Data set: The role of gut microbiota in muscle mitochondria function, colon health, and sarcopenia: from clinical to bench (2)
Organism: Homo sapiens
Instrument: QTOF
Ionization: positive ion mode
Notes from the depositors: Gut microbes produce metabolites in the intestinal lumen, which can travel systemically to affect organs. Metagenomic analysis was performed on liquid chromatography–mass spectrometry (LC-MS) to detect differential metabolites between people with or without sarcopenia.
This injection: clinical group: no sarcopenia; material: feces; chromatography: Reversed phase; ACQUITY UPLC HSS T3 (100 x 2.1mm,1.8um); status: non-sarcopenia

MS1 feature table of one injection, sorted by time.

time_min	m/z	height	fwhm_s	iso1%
4.12	243.1	2.4e3	3	-
4.12	589.3	2.2e3	3	28
4.12	589.8	1.4e3	3	-
4.12	594.8	1.3e3	4	29
4.12	141.0	5.4e2	2	-
4.12	576.3	5.1e2	2	-
4.12	351.2	4.7e2	2	-
4.12	597.8	4.1e2	3	-
4.13	611.3	2.1e3	5	38
4.13	633.3	1.3e3	3	-
4.13	423.8	4.7e2	2	-
4.14	359.2	2.5e3	6	-
4.14	337.2	1.8e3	6	21
4.14	833.5	1.3e3	3	36
4.14	423.3	1.2e3	3	-
4.14	425.8	1.2e3	3	-
4.14	426.3	4.7e2	2	-
4.14	849.4	2.8e2	2	-
4.15	182.1	1.9e3	4	-
4.15	824.5	8.5e2	2	-
4.15	375.1	5.7e2	4	-
4.15	187.1	4.6e2	15	-
4.15	258.1	1.1e3	6	-
4.15	510.3	5.8e2	2	-
4.15	240.1	3.8e2	4	-
4.16	383.2	2.0e3	5	-
4.16	465.8	1.4e3	3	-
4.16	468.3	1.3e3	3	-
4.16	405.2	1.2e3	5	-
4.16	617.3	1.1e3	4	-
4.16	470.2	8.2e2	2	-
4.16	475.8	5.6e2	2	-
4.16	933.5	5.0e2	2	-
4.16	598.3	5.0e2	5	-
4.16	600.3	4.0e2	2	-
4.17	616.8	1.7e3	4	31
4.17	611.8	1.4e3	4	-
4.17	619.3	8.6e2	4	-
4.17	597.9	7.1e2	4	-
4.18	619.8	4.9e2	3	-
4.19	633.2	2.1e3	5	26
4.19	257.0	8.7e2	28	-
4.19	237.1	6.0e2	4	-
4.19	967.5	1.3e3	2	52
4.19	228.6	1.2e3	4	-
4.19	445.3	1.1e3	2	-
4.19	495.2	5.2e2	3	-
4.20	872.5	2.2e3	3	34
4.20	181.0	1.0e3	17	-
4.20	162.1	9.6e2	4	-
4.20	447.8	9.0e2	3	-
4.20	877.5	8.4e2	2	-
4.20	238.1	5.4e2	4	-
4.20	384.2	3.5e2	4	-
4.21	633.8	2.3e3	4	-
4.21	638.8	2.2e3	4	28
4.21	639.3	1.3e3	4	-
4.21	641.3	1.2e3	5	37
4.21	641.8	7.3e2	3	-
4.21	868.5	4.1e2	2	-
4.21	105.0	3.3e2	9	-
4.22	489.8	2.3e3	2	-
4.22	487.3	2.2e3	3	-
4.22	961.5	1.9e3	3	42
4.22	487.8	1.2e3	2	-
4.22	490.3	9.7e2	3	-
4.22	492.3	7.0e2	2	-
4.22	619.9	5.0e2	5	-
4.22	497.8	4.1e2	2	-
4.22	620.4	3.7e2	3	-
4.22	237.1	2.5e2	3	-
4.23	279.2	8.8e2	3	-
4.24	194.1	5.4e2	6	-
4.24	184.1	4.5e2	2	-
4.24	331.1	4.4e2	4	-
4.25	663.3	1.8e3	3	31
4.25	661.4	1.7e3	4	23
4.25	663.8	1.0e3	4	-
4.25	641.9	5.9e2	4	-
4.25	642.4	5.5e2	2	-
4.25	467.8	5.1e2	2	-
4.25	95.1	2.8e2	3	-
4.26	916.6	1.2e3	2	37
4.26	467.3	1.0e3	3	-
4.26	469.8	8.0e2	2	-
4.26	921.5	5.1e2	2	-
4.26	182.0	4.2e2	2	-
4.26	175.0	2.6e2	4	-
4.27	299.0	5.7e2	2	-
4.27	223.0	4.9e2	3	-
4.27	667.3	4.2e2	6	-
4.27	309.2	4.0e2	4	-
4.27	103.0	3.7e2	9	-
4.28	509.3	2.2e3	2	-
4.28	1000.6	2.1e3	2	39
4.28	511.8	1.5e3	3	-
4.28	512.3	9.6e2	3	-
4.28	334.2	9.4e2	3	-
4.28	509.8	9.3e2	3	-
4.28	1005.5	8.4e2	2	47
4.28	514.3	5.9e2	2	-
4.28	339.1	3.5e2	2	-
4.29	472.3	8.9e2	3	-
4.29	683.4	2.0e3	4	19
4.29	685.3	1.8e3	4	34
4.29	664.4	3.6e2	2	-
4.29	100.0	3.5e2	22	-
4.30	685.9	9.7e2	4	-
4.30	663.9	6.7e2	2	-
4.32	489.3	6.8e2	2	-
4.32	491.8	6.5e2	2	-
4.32	960.6	5.4e2	2	-
4.33	277.1	5.0e2	2	-
4.33	55.1	4.0e2	6	-
4.33	685.9	3.7e2	3	-
4.33	57.1	3.1e2	5	-
4.34	705.4	1.9e3	3	23
4.34	707.4	1.8e3	4	38
4.34	531.3	1.4e3	3	-
4.34	707.9	1.3e3	3	-
4.34	533.8	1.2e3	3	-
4.34	1044.6	9.1e2	3	43
4.34	534.3	6.4e2	2	-
4.34	531.8	6.4e2	2	-
4.34	405.2	3.7e2	5	-
4.34	261.1	2.2e3	6	-
4.34	474.4	4.3e2	3	-
4.34	492.4	3.9e2	2	-
4.35	201.1	5.1e2	9	-
4.36	276.1	1.7e3	3	30
4.36	375.2	1.1e3	2	-
4.36	331.2	4.6e2	2	-
4.36	83.1	4.2e2	6	-
4.36	343.1	2.8e2	3	-
4.37	727.4	2.0e3	4	19
4.37	729.4	1.4e3	4	35
4.37	729.9	1.0e3	4	-
4.37	267.1	4.8e2	2	-
4.37	101.1	4.0e2	7	-
4.37	468.3	3.0e2	3	-
4.38	262.1	4.2e2	4	-
4.38	553.8	3.3e2	2	-
4.39	359.2	1.1e3	3	-
4.39	337.2	1.1e3	3	-
4.39	553.3	7.4e2	2	-
4.39	555.8	4.4e2	2	-
4.39	1088.6	4.3e2	2	-
4.39	264.1	3.6e2	5	-
4.40	262.2	1.6e3	2	-
4.41	751.4	1.4e3	3	42
4.41	751.9	1.1e3	3	-
4.41	383.2	1.1e3	2	-
4.41	405.2	7.6e2	2	-
4.41	227.1	3.0e2	2	-
4.42	748.9	2.4e3	3	37
4.42	749.4	1.8e3	4	28
4.42	502.3	6.3e2	2	-
4.44	667.3	4.3e2	3	-
4.44	677.4	2.4e3	2	-
4.44	377.1	2.0e3	3	15
4.44	136.1	1.5e3	3	-
4.44	645.3	1.0e3	2	-
4.44	715.3	7.5e2	2	-
4.44	514.6	5.2e2	4	-
4.45	765.9	2.5e3	4	16
4.45	770.9	2.0e3	4	50
4.45	771.4	1.6e3	4	30
4.45	773.4	1.1e3	4	45
4.45	773.9	9.4e2	4	-
4.45	713.4	7.7e2	3	-
4.45	515.0	5.6e2	4	-
4.45	189.1	4.1e2	2	-
4.45	513.3	3.2e2	4	-
4.45	516.3	2.9e2	7	-
4.46	335.2	9.2e2	5	-
4.46	455.3	5.6e2	3	-
4.46	513.0	4.8e2	3	-
4.46	83.0	4.0e2	10	-
4.47	355.2	2.1e3	6	17
4.47	210.1	9.6e2	7	-
4.47	492.4	5.6e2	4	-
4.47	196.1	4.2e2	4	-
4.48	528.0	6.3e2	3	-
4.49	792.9	2.1e3	4	44
4.49	473.3	1.7e3	2	-
4.49	793.4	1.5e3	4	27
4.49	795.4	1.2e3	4	57
4.49	315.1	9.9e2	3	-
4.49	795.9	9.5e2	3	-
4.49	529.6	8.6e2	3	-
4.49	527.7	7.8e2	4	-
4.49	275.1	5.2e2	2	-
4.49	531.0	5.2e2	2	-
4.49	530.0	4.3e2	2	-
4.49	531.3	4.2e2	3	-
4.49	486.3	3.4e2	2	-
4.49	529.3	9.6e2	3	-
4.49	236.1	6.3e2	3	-
4.49	220.1	6.0e2	2	-
4.49	357.2	3.4e2	4	-
4.50	517.2	7.0e2	2	-
4.50	314.2	3.9e2	4	-
4.51	544.0	1.1e3	4	-
4.51	817.9	8.3e2	4	-
4.51	544.3	8.3e2	5	-
4.51	542.3	8.2e2	4	-
4.51	495.3	5.9e2	2	-
4.51	544.7	4.9e2	4	-
4.52	809.9	1.9e3	4	17
4.52	815.0	1.8e3	4	47
4.52	815.5	1.3e3	4	-
4.52	817.4	9.6e2	4	46
4.52	542.7	6.5e2	4	-
4.52	545.6	5.4e2	4	-
4.53	339.2	2.0e3	3	22
4.53	677.4	1.2e3	2	-
4.53	377.1	1.1e3	3	-
4.53	136.1	1.1e3	4	-
4.53	307.2	7.4e2	6	-
4.53	645.3	6.0e2	2	-
4.53	502.3	3.9e2	2	-
4.54	329.1	2.7e2	4	-
4.54	837.0	1.5e3	3	43
4.54	557.3	1.1e3	3	-
4.54	557.7	6.0e2	2	-
4.54	187.1	2.9e2	11	-
4.55	832.0	1.8e3	3	20
4.55	558.7	1.4e3	3	-
4.55	559.0	1.3e3	3	-
4.55	557.0	1.1e3	3	-
4.55	837.5	1.0e3	4	30
4.55	839.4	7.6e2	3	48
4.55	559.3	7.2e2	3	-
4.55	839.9	7.2e2	4	-
4.55	560.7	6.1e2	2	-
4.56	560.3	6.0e2	6	-
4.57	572.0	8.0e2	4	-
4.57	574.0	5.2e2	3	-
4.57	572.4	4.7e2	2	-
4.57	408.2	3.8e2	2	-
4.58	571.7	9.7e2	4	-
4.58	573.3	9.2e2	4	-
4.58	859.5	8.1e2	7	-
4.58	114.9	4.7e2	7	-
4.58	407.2	3.5e2	2	-
4.59	853.5	1.6e3	4	34
4.59	723.4	1.3e3	2	37
4.59	854.0	1.3e3	4	-
4.59	859.0	1.0e3	4	45
4.59	573.7	9.0e2	4	-
4.59	861.5	5.7e2	5	53
4.59	291.2	5.5e2	4	-
4.59	862.0	4.2e2	3	-
4.59	292.2	4.0e2	3	-
4.59	309.2	3.3e2	4	-
4.59	798.5	1.5e3	2	40
4.59	389.1	8.1e2	5	-
4.59	367.2	5.8e2	11	-
4.59	301.1	5.0e2	2	-
4.59	575.3	4.6e2	12	-
4.59	575.0	4.5e2	2	-
4.59	349.2	3.7e2	4	-
4.59	239.2	3.2e2	5	-
4.59	253.1	2.7e2	4	-
4.60	237.2	9.0e2	3	-
4.60	224.1	7.6e2	3	-
4.60	175.0	6.4e2	3	-
4.60	589.7	5.2e2	3	-
4.60	371.2	4.9e2	3	-
4.60	323.2	4.3e2	4	-
4.60	587.0	3.9e2	3	-
4.60	609.3	3.4e2	8	-
4.60	133.1	3.0e2	3	-
4.61	181.0	1.5e3	3	-
4.61	875.5	1.3e3	3	41
4.61	341.1	1.1e3	3	-
4.61	876.0	1.1e3	4	-
4.61	216.0	1.0e3	3	-
4.61	305.2	1.0e3	5	-
4.61	588.0	9.8e2	3	-
4.61	588.3	8.2e2	4	-
4.61	151.1	7.1e2	4	-
4.61	235.0	7.1e2	3	-
4.61	881.5	6.5e2	3	-
4.61	691.3	6.1e2	3	-
4.61	476.3	5.9e2	3	-
4.61	377.2	5.3e2	2	-
4.61	588.7	4.8e2	5	-
4.61	257.0	4.0e2	3	-
4.61	884.0	3.3e2	3	-
4.61	333.0	3.2e2	2	-
4.62	420.2	2.2e3	3	21
4.62	881.0	7.9e2	4	53
4.62	586.4	7.8e2	7	-
4.62	586.7	7.0e2	7	-
4.62	590.0	5.5e2	3	-
4.62	669.3	3.5e2	2	-
4.63	939.5	6.0e2	5	-
4.63	245.1	3.9e2	3	-
4.64	897.5	8.1e2	4	-
4.64	701.4	8.1e2	5	-
4.64	898.0	7.7e2	6	-
4.64	939.0	7.7e2	6	39
4.64	320.2	7.6e2	5	-
4.64	937.1	7.3e2	6	-
4.64	601.4	7.3e2	3	-
4.64	936.6	7.0e2	7	54
4.64	385.2	6.1e2	2	-
4.64	630.7	3.6e2	2	-
4.64	295.2	3.3e2	4	-
4.64	170.1	3.3e2	2	-
4.64	632.4	2.9e2	3	-
4.64	181.1	2.7e2	3	-
4.64	388.2	2.1e3	3	22
4.64	602.7	9.2e2	3	-
4.64	603.0	8.2e2	3	-
4.64	601.0	7.9e2	3	-
4.64	532.3	7.1e2	2	-
4.64	903.0	5.0e2	6	72
4.64	603.4	4.8e2	3	-
4.64	601.7	4.1e2	2	-
4.64	632.0	3.9e2	3	-
4.64	450.3	3.1e2	4	-
4.64	905.5	3.0e2	2	-
4.65	200.1	1.1e3	3	-
4.65	623.3	9.0e2	3	41
4.65	617.7	6.5e2	4	-
4.65	194.1	6.3e2	3	-
4.65	961.1	4.8e2	2	-
4.65	959.1	4.6e2	3	-
4.65	961.6	4.3e2	6	-
4.65	604.7	3.6e2	3	-
4.65	212.1	3.1e2	2	-
4.66	914.6	1.9e3	3	45
4.66	915.1	1.8e3	5	18
4.66	917.5	1.8e3	6	-
4.66	917.0	1.5e3	6	47
4.66	212.1	9.3e2	3	-
4.66	615.7	6.7e2	5	-
4.66	616.0	5.9e2	5	-
4.66	407.2	4.7e2	3	-
4.66	357.1	4.5e2	4	-
4.66	925.0	4.2e2	5	-
4.66	920.0	4.1e2	5	-
4.67	919.5	4.5e2	6	-
4.68	205.1	3.8e2	2	-
4.68	942.0	2.4e2	2	-
4.69	615.3	5.6e2	11	-
4.69	183.1	4.1e2	3	-
4.69	941.5	2.9e2	4	-
4.70	306.2	2.0e3	4	26
4.72	317.2	7.5e2	8	-
4.72	961.1	2.8e2	2	-
4.72	592.3	2.6e2	4	-
4.73	959.1	3.5e2	2	-
4.74	319.2	6.3e2	3	-
4.74	336.3	2.9e2	2	-
4.75	317.7	3.4e2	5	-
4.75	639.3	2.4e2	3	-
4.77	332.2	1.2e3	3	-
4.77	647.3	1.1e3	5	33
4.78	461.2	8.7e2	3	-
4.80	937.5	2.0e3	2	39
4.80	353.2	9.9e2	3	-
4.80	953.5	3.5e2	2	-
4.81	359.1	1.4e3	3	-
4.81	196.1	1.0e3	3	-
4.81	679.3	9.9e2	2	-
4.81	168.1	5.2e2	3	-
4.82	303.2	7.7e2	3	-
4.82	258.1	3.3e2	2	-
4.83	383.2	3.9e2	2	-
4.83	174.0	3.3e2	6	-
4.84	448.3	5.4e2	4	-
4.84	430.3	3.9e2	6	-
4.84	94.0	3.7e2	47	-
4.85	409.1	9.7e2	3	-
4.85	89.1	3.6e2	7	-
4.86	107.1	3.6e2	7	-
4.86	207.2	3.2e2	6	-
4.87	212.1	1.3e3	4	-
4.87	235.1	3.3e2	7	-
4.87	369.2	2.9e2	4	-
4.88	83.0	3.5e2	7	-
4.88	349.2	2.4e2	4	-
4.88	143.0	4.1e2	10	-
4.88	229.1	2.8e2	8	-
4.89	701.4	5.3e2	5	-
4.90	357.2	2.3e3	3	20
4.90	336.2	1.8e3	7	-
4.90	232.1	9.6e2	6	-
4.90	405.2	6.8e2	3	-
4.90	309.2	5.1e2	13	-
4.91	739.4	5.7e2	3	-
4.91	653.4	3.3e2	3	-
4.92	263.1	4.8e2	4	-
4.93	373.2	1.8e3	3	20
4.93	319.2	1.0e3	3	-
4.93	387.2	8.2e2	2	-
4.93	253.1	2.5e2	3	-
